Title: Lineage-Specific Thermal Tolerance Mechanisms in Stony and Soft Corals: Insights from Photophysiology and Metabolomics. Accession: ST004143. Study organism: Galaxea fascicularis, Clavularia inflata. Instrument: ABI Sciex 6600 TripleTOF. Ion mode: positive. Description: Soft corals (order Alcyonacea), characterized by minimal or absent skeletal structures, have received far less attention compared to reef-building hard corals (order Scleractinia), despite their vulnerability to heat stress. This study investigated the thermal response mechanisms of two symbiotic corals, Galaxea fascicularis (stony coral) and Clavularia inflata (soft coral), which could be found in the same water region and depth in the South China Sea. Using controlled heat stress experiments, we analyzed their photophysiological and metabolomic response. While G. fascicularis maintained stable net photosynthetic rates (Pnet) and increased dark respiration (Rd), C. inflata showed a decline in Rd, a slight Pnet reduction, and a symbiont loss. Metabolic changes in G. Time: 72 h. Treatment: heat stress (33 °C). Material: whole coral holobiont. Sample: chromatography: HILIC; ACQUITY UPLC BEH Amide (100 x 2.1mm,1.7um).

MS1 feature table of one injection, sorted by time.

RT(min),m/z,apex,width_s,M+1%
1.11,806.608,1.1e6,11,-
1.11,255.053,1.1e6,5,-
1.11,549.508,1.0e6,7,-
1.11,183.117,1.0e6,9,-
1.11,416.280,1.0e6,14,-
1.11,283.206,9.9e5,10,-
1.11,318.242,9.2e5,18,-
1.11,271.169,9.0e5,7,-
1.11,179.093,8.7e5,6,-
1.11,192.124,8.6e5,6,-
1.11,162.066,8.2e5,7,-
1.12,187.108,4.6e6,7,-
1.12,253.145,4.2e6,34,-
1.12,123.055,4.1e6,5,-
1.12,175.087,2.9e6,7,-
1.12,421.308,2.8e6,9,-
1.12,180.069,2.1e6,7,-
1.12,134.081,1.7e6,7,-
1.12,226.108,1.4e6,34,-
1.12,228.124,1.3e6,80,-
1.12,728.568,1.2e6,10,-
1.12,357.204,1.2e6,14,-
1.12,467.210,1.2e6,13,-
1.12,195.123,9.7e5,6,-
1.13,598.429,1.0e7,12,33
1.13,155.010,6.7e6,10,-
1.13,369.148,5.5e6,6,19
1.13,402.394,1.9e6,7,-
1.13,451.329,1.5e6,11,-
1.13,190.134,1.3e6,59,-
1.13,161.096,8.8e5,11,-
1.13,590.463,8.2e5,7,-
1.13,751.549,8.0e5,12,-
1.14,393.276,1.3e7,10,22
1.14,875.613,5.7e6,31,22
1.14,187.098,2.6e6,79,-
1.14,438.334,2.5e6,7,-
1.14,415.258,1.1e6,10,-
1.14,873.563,9.2e5,12,-
1.14,601.519,8.9e5,9,-
1.14,822.636,8.1e5,9,-
1.15,429.274,6.9e6,9,25
1.15,378.166,3.0e6,8,-
1.15,176.093,2.7e6,75,-
1.15,696.541,2.6e6,15,-
1.15,214.109,2.3e6,74,-
1.15,213.113,2.1e6,78,-
1.15,813.575,1.7e6,7,-
1.15,164.082,1.5e6,94,-
1.15,450.334,1.4e6,7,-
1.15,201.088,1.2e6,59,-
1.15,345.242,1.2e6,7,-
1.15,238.109,9.5e5,14,-
1.15,214.134,9.0e5,5,-
1.15,316.321,8.6e5,3,-
1.15,516.478,8.5e5,5,-
1.16,374.363,5.0e6,7,-
1.16,820.620,2.3e6,28,-
1.16,208.064,2.3e6,7,-
1.16,377.269,2.3e6,13,-
1.16,410.303,2.3e6,11,-
1.16,222.079,1.6e6,9,-
1.16,451.256,1.4e6,9,-
1.16,614.402,1.1e6,7,-
1.16,289.180,1.1e6,44,-
1.16,239.129,1.0e6,14,-
1.16,190.097,9.7e5,12,-
1.16,889.604,8.3e5,9,-
1.16,856.574,8.0e5,4,-
1.17,576.447,9.6e6,13,38
1.17,96.956,4.1e6,12,-
1.17,97.068,2.1e6,31,-
1.17,396.287,2.0e6,13,-
1.17,158.081,1.7e6,10,-
1.17,448.319,1.7e6,8,-
1.17,213.088,1.0e6,5,-
1.18,144.066,6.5e6,21,-
1.18,290.211,5.4e6,21,24
1.18,88.625,3.1e6,10,-
1.18,750.544,1.6e6,57,-
1.18,585.417,1.4e6,15,-
1.18,401.243,1.3e6,11,-
1.18,796.718,1.1e6,10,-
1.18,239.104,1.0e6,11,-
1.19,831.568,1.5e6,30,-
1.19,796.524,1.2e6,12,-
1.19,267.211,9.0e5,7,-
1.21,593.276,4.6e6,6,35
1.21,836.614,4.4e6,38,-
1.21,562.431,4.1e6,12,-
1.21,793.594,3.4e6,30,-
1.21,306.134,1.9e6,9,-
1.21,355.150,1.8e6,7,-
1.21,808.621,1.7e6,11,-
1.21,811.642,1.5e6,37,-
1.21,697.544,1.2e6,14,-
1.21,821.624,1.1e6,28,-
1.21,311.222,1.0e6,7,-
1.21,824.652,1.0e6,9,-
1.22,88.956,3.6e6,5,-
